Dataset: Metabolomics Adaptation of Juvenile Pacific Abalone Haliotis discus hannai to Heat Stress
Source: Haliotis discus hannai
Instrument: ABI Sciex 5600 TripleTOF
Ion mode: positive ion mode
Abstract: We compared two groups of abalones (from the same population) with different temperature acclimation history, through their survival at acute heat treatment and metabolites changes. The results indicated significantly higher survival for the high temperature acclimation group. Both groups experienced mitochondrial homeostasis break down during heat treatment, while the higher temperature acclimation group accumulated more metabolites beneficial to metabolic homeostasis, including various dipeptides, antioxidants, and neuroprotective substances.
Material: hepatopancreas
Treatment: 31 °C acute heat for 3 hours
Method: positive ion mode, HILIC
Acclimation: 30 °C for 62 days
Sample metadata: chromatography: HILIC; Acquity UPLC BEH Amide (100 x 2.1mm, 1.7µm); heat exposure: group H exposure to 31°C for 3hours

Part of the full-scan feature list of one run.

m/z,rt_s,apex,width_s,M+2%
570.361,109,4.4e3,15,-
210.077,109,4.0e3,7,-
324.227,109,2.9e3,36,-
319.073,109,2.6e3,29,-
365.190,110,7.3e3,11,-
243.169,110,6.7e3,68,-
309.204,110,2.6e3,4,-
520.330,110,1.3e4,8,-
304.184,110,6.7e3,8,-
330.201,110,3.7e3,12,-
116.069,110,3.6e3,5,-
300.190,110,3.3e3,10,-
86.059,110,2.7e3,38,-
187.070,111,1.2e4,5,-
422.197,111,8.9e3,7,-
1179.421,111,6.4e3,9,71
110.023,111,5.5e3,5,-
170.043,111,5.2e3,4,-
604.251,111,4.4e3,8,-
581.236,111,3.5e3,8,-
613.203,111,2.8e3,3,-
204.097,112,1.6e4,3,-
441.340,112,5.8e3,12,-
308.133,112,5.1e3,6,-
307.098,113,2.7e4,4,-
320.180,113,9.4e3,8,-
357.142,113,8.2e3,4,-
303.164,113,8.1e3,7,-
214.118,113,6.4e3,5,-
248.112,113,5.9e3,7,-
257.302,113,2.9e3,26,-
176.033,113,1.5e4,5,-
113.034,113,1.3e4,5,-
537.161,113,6.8e3,6,-
742.250,113,3.9e3,5,-
309.094,113,3.2e3,5,-
597.179,113,2.8e3,4,-
596.173,113,2.6e3,6,-
602.236,114,7.8e3,10,-
548.392,114,6.6e3,5,-
310.137,114,5.9e3,5,-
221.091,114,4.7e3,7,-
340.148,114,4.6e3,5,-
276.072,114,3.8e3,6,-
544.357,114,3.6e3,5,-
262.138,114,3.2e3,5,-
163.131,114,2.8e3,20,-
257.112,114,2.6e3,5,-
345.212,115,7.9e3,10,-
529.220,115,4.6e3,12,-
222.041,115,3.5e3,9,-
290.169,115,3.4e3,3,-
302.169,115,2.7e3,8,-
551.263,116,2.4e4,7,13
605.236,116,1.0e4,17,-
475.323,116,6.7e3,24,-
635.247,116,6.0e3,7,-
854.565,116,3.7e3,6,-
403.217,116,3.0e3,7,-
270.183,116,2.9e3,3,-
324.153,116,1.4e4,6,-
611.183,116,1.0e4,75,-
1177.404,116,8.8e3,6,-
564.357,116,8.6e3,8,-
542.342,116,3.8e3,3,-
144.079,116,3.7e3,8,-
856.580,116,3.3e3,7,-
99.054,116,2.5e3,28,-
159.075,117,1.9e4,4,10
536.163,117,1.4e4,59,42
102.931,117,1.4e4,110,-
177.085,117,1.4e4,4,-
828.548,117,1.1e4,6,-
217.106,117,1.0e4,40,-
826.533,117,5.1e3,5,-
326.376,117,2.9e3,3,-
314.242,117,2.9e3,22,-
860.611,117,2.6e3,5,-
460.273,117,2.5e3,10,-
832.580,118,1.1e4,6,-
111.054,118,1.1e4,9,-
377.228,118,7.4e3,9,-
229.075,118,6.6e3,15,-
528.423,118,5.6e3,4,-
83.059,118,5.2e3,39,-
583.252,118,4.6e3,13,-
136.020,118,4.1e3,23,-
385.243,118,4.0e3,10,-
293.121,118,3.6e3,3,-
375.219,118,3.5e3,7,-
101.070,118,2.7e3,38,-
120.064,119,2.4e4,5,-
189.086,119,2.3e4,4,-
834.597,119,1.7e4,6,-
513.301,119,1.4e4,8,-
830.564,119,1.2e4,7,-
81.044,119,6.7e3,36,-
486.377,119,2.9e3,4,-
804.549,119,2.7e4,5,-
603.221,119,2.0e4,6,-
800.518,119,1.5e4,4,-
269.160,119,9.4e3,8,-
504.264,119,3.1e3,6,-
256.168,119,2.8e3,7,-
284.123,119,2.6e3,5,-
502.402,120,5.9e3,11,-
792.552,120,3.6e3,7,-
794.567,121,1.3e4,7,-
496.360,121,8.5e3,11,-
608.383,121,6.9e3,7,-
444.279,121,6.3e3,7,-
334.294,121,4.6e3,4,-
142.121,121,3.6e3,4,-
350.172,121,2.9e3,8,-
484.309,121,2.6e3,15,-
768.549,121,1.4e4,7,-
675.336,121,8.1e3,9,14
273.184,121,4.2e3,7,-
738.539,122,1.8e4,4,-
767.541,122,1.6e4,4,-
387.223,122,7.1e3,9,-
488.393,122,6.8e3,3,-
291.193,122,5.5e3,7,-
293.209,122,4.8e3,7,-
194.065,122,4.1e3,5,-
618.314,122,3.6e3,5,-
275.199,122,3.6e3,10,-
311.220,122,3.3e3,9,-
320.144,122,2.6e3,6,-
156.039,123,1.9e4,4,-
217.056,123,1.3e4,4,-
776.519,123,1.3e4,4,-
764.520,123,7.7e3,4,-
774.501,123,6.9e3,5,-
230.113,123,6.8e3,4,-
375.212,123,5.7e3,12,-
299.199,123,4.7e3,10,-
351.213,123,4.1e3,11,-
312.361,124,3.8e3,4,-
542.340,124,3.1e3,5,-
251.075,124,1.4e4,4,-
275.068,124,7.3e3,6,-
345.212,124,6.7e3,7,-
349.197,124,4.6e3,10,-
155.080,124,3.7e3,7,-
273.058,124,3.0e3,3,-
353.229,124,3.0e3,7,-
163.041,124,2.9e3,4,-
347.190,124,2.5e3,6,-
331.196,125,1.7e4,7,-
740.520,125,1.7e4,4,-
257.111,125,6.9e3,4,-
306.164,125,5.9e3,5,-
187.106,125,5.2e3,6,-
244.189,125,4.6e3,6,-
284.330,125,4.5e3,5,-
140.081,125,3.6e3,8,-
724.488,125,3.5e3,4,-
233.057,125,3.4e3,4,-
636.249,125,2.6e3,8,-
210.075,125,2.6e3,11,-
391.218,125,2.5e3,4,-
226.179,126,1.6e4,6,-
188.066,126,1.1e4,4,-
742.534,126,6.6e3,10,-
828.548,126,6.3e3,6,-
381.186,126,4.7e3,7,-
439.228,126,2.9e3,6,-
826.533,126,2.9e3,4,-
497.363,126,2.6e3,12,-
246.132,126,2.6e3,27,-
730.533,127,2.5e4,6,-
339.288,127,1.0e4,4,-
652.408,127,5.4e3,6,-
852.533,127,5.1e3,4,-
460.361,127,4.6e3,9,-
744.549,127,3.3e3,11,-
511.300,127,3.1e3,6,-
710.472,127,2.9e3,3,-
712.487,127,2.9e3,4,-
735.353,127,2.8e3,3,-
256.298,127,1.7e4,27,-
523.240,127,1.7e4,6,-
834.597,127,1.7e4,5,-
472.361,127,1.5e4,6,-
495.348,127,9.8e3,4,-
850.520,127,9.1e3,3,-
800.520,127,9.0e3,4,-
585.321,127,8.8e3,6,-
832.578,127,8.6e3,4,-
276.125,127,6.8e3,4,-
245.094,127,6.8e3,49,-
1013.528,127,6.2e3,4,-
986.589,127,5.9e3,4,-
718.534,127,4.9e3,11,-
672.342,127,4.0e3,3,-
107.084,127,3.2e3,30,-
333.204,127,3.2e3,18,-
802.535,128,2.7e4,4,-
804.549,128,1.9e4,4,-
810.594,128,1.8e4,6,-
530.343,128,1.4e4,5,-
707.539,128,1.2e4,11,-
621.230,128,6.9e3,6,-
502.313,128,6.0e3,4,-
241.153,128,5.3e3,88,-
193.095,128,5.2e3,5,-
328.258,128,5.2e3,39,-
770.559,128,4.4e3,11,-
702.500,128,4.4e3,4,-
704.297,128,3.8e3,20,-
430.228,128,3.7e3,4,-
677.373,128,3.5e3,5,-
484.301,128,3.3e3,5,-
83.950,128,3.3e3,17,-
607.215,128,3.1e3,6,-
163.131,128,2.9e3,34,-
649.227,128,2.9e3,18,-
159.075,128,2.7e3,5,-
720.548,128,2.6e3,12,-
784.575,129,2.2e4,14,-
214.117,129,2.1e4,4,-
232.128,129,2.0e4,4,-
244.062,129,1.4e4,10,-
446.345,129,1.3e4,3,-
779.538,129,1.2e4,4,-
567.257,129,9.2e3,15,-
734.562,129,8.6e3,14,-
447.346,129,6.6e3,8,-
363.219,129,6.5e3,3,-
796.579,129,5.1e3,11,-
229.154,129,4.6e3,5,-
732.401,129,4.2e3,4,-
583.235,129,3.6e3,6,-
324.227,129,3.5e3,15,-
329.004,129,3.5e3,30,-
690.502,129,3.4e3,6,-
85.947,129,3.4e3,4,-
700.487,129,3.2e3,11,-
248.123,129,2.0e4,4,-
738.539,129,1.3e4,3,-
217.106,129,9.4e3,39,-
216.177,129,5.8e3,98,-
282.118,129,5.6e3,6,-
189.067,129,4.9e3,24,-
609.315,129,4.7e3,5,-
774.502,129,4.7e3,3,-
441.341,129,4.5e3,28,-
442.262,129,4.3e3,6,-
822.562,129,2.9e3,14,-
844.544,129,2.7e3,5,-
776.517,130,8.0e3,4,-
676.487,130,5.2e3,8,-
593.236,131,1.7e4,12,11
272.195,131,1.3e4,41,-
659.362,131,8.0e3,4,-
764.519,131,5.6e3,4,-
826.520,131,2.9e3,4,-
760.581,131,1.9e4,13,-
175.086,131,1.5e4,4,-
237.089,131,1.5e4,4,14
740.520,131,1.3e4,3,-
118.063,131,1.1e4,4,-
805.541,131,5.5e3,2,-
222.097,131,4.8e3,4,-
746.566,131,4.3e3,12,-
173.091,131,3.9e3,5,-
158.059,131,3.7e3,3,-
130.158,132,1.9e4,8,-
409.145,132,1.4e4,8,-
389.201,132,1.0e4,5,-
336.157,132,5.1e3,6,-
664.489,132,4.8e3,8,-
134.058,132,4.3e3,6,-
411.183,132,3.9e3,4,-
184.132,132,2.9e3,27,-
212.077,133,2.3e4,4,-
619.216,133,1.7e4,5,-
256.299,133,1.1e4,9,-
191.066,133,5.5e3,4,-
696.354,133,4.8e3,3,-
850.519,133,4.2e3,3,-
650.473,133,3.7e3,7,-
776.504,134,1.1e4,3,-
340.105,134,7.6e3,32,-
798.560,134,4.5e3,13,28
147.075,134,4.4e3,5,-
402.231,134,3.3e3,6,-
84.043,134,3.3e3,18,-
141.064,134,3.2e3,5,-
706.534,134,2.7e4,11,-
167.078,134,1.5e4,10,-
229.117,134,9.0e3,6,-
247.127,134,6.3e3,5,-
226.067,134,3.6e3,13,-
125.070,134,3.2e3,10,-
456.278,134,3.1e3,10,-
260.159,134,2.7e3,6,-
797.549,134,2.7e3,10,-
180.087,135,1.8e4,5,-
211.106,135,1.3e4,6,-
235.118,135,1.1e4,5,-
692.520,135,8.6e3,10,-
367.171,135,6.9e3,5,-
157.042,136,1.1e4,34,-
319.225,137,1.5e4,11,-
458.258,137,1.2e4,6,7
331.195,137,8.6e3,5,-
377.228,137,8.6e3,8,-
497.221,137,6.8e3,14,-
240.094,137,3.6e3,6,-
186.220,137,2.8e3,3,-
143.080,137,2.7e3,6,-
372.272,137,1.7e4,12,-
262.138,137,1.6e4,5,-
337.235,137,1.3e4,10,-
301.214,137,1.2e4,10,-
119.034,137,3.7e3,5,-
538.371,137,2.7e3,10,-
605.200,138,5.0e3,5,-
836.503,138,4.9e3,3,-
156.057,138,4.5e3,10,-
493.289,138,4.1e3,5,-
702.390,138,3.8e3,9,-
736.386,138,3.6e3,5,-
208.116,138,3.2e3,4,-
391.158,139,1.7e4,5,-
274.273,139,7.7e3,5,-
511.300,139,4.7e3,5,-
714.524,139,3.2e3,2,-
533.282,139,2.6e3,8,-
760.509,140,1.0e4,3,-
339.287,140,9.4e3,4,-
986.591,140,6.7e3,3,-
502.311,140,6.3e3,4,-
812.540,140,4.5e3,11,-
786.525,140,4.4e3,8,-
609.314,140,4.1e3,5,-
484.301,140,3.9e3,5,-
523.240,141,2.7e4,4,12
268.102,141,2.3e4,4,-
530.343,141,2.3e4,4,-
1013.528,141,1.0e4,4,-
137.044,141,7.6e3,6,-
816.535,141,6.2e3,3,-
229.153,141,5.9e3,14,-
770.531,141,5.6e3,8,-
290.133,141,4.9e3,3,-
529.248,141,4.3e3,7,-
528.346,141,4.2e3,4,-
161.091,141,4.2e3,8,-
158.152,141,4.1e3,14,-
540.381,141,3.9e3,5,-
838.520,141,3.8e3,7,-
336.122,141,3.7e3,3,-
565.242,141,3.6e3,21,-
652.365,141,3.6e3,4,-
814.555,141,3.6e3,10,-
762.592,141,3.3e3,16,-
999.533,141,3.3e3,3,-
1007.513,141,3.3e3,3,-
395.200,141,3.2e3,9,-
416.249,141,3.1e3,5,-
250.092,141,2.8e3,4,-
232.172,141,2.5e3,7,-
299.199,141,1.3e4,7,-
214.142,141,7.0e3,22,-
463.251,141,6.8e3,5,43
269.109,141,6.4e3,4,-
297.081,141,5.7e3,100,-
476.325,141,5.4e3,16,-
583.251,141,5.3e3,11,-
251.184,141,4.7e3,51,-
139.074,141,3.6e3,3,-
138.101,141,3.2e3,32,-
147.075,141,3.1e3,4,-
288.288,142,1.9e4,3,-
370.256,142,1.3e4,7,-
317.209,142,1.2e4,7,-
790.519,142,1.1e4,4,-
375.212,142,9.0e3,7,-
290.268,142,8.6e3,4,-
310.211,142,3.4e3,14,-
365.191,142,2.8e3,6,-
212.163,143,8.9e3,6,-
234.107,143,5.7e3,4,-
186.220,143,5.0e3,3,-
483.269,143,3.1e3,3,-
311.256,143,3.0e3,6,-
110.070,143,2.9e3,4,-
127.031,143,9.8e3,59,-
180.101,143,6.1e3,5,-
238.127,143,4.4e3,4,-
650.436,143,4.0e3,7,-
104.106,143,3.7e3,5,-
475.323,144,1.5e4,17,-
107.048,144,1.1e4,5,-
112.049,144,6.4e3,4,-
198.042,144,5.7e3,5,-
446.259,144,3.9e3,5,-
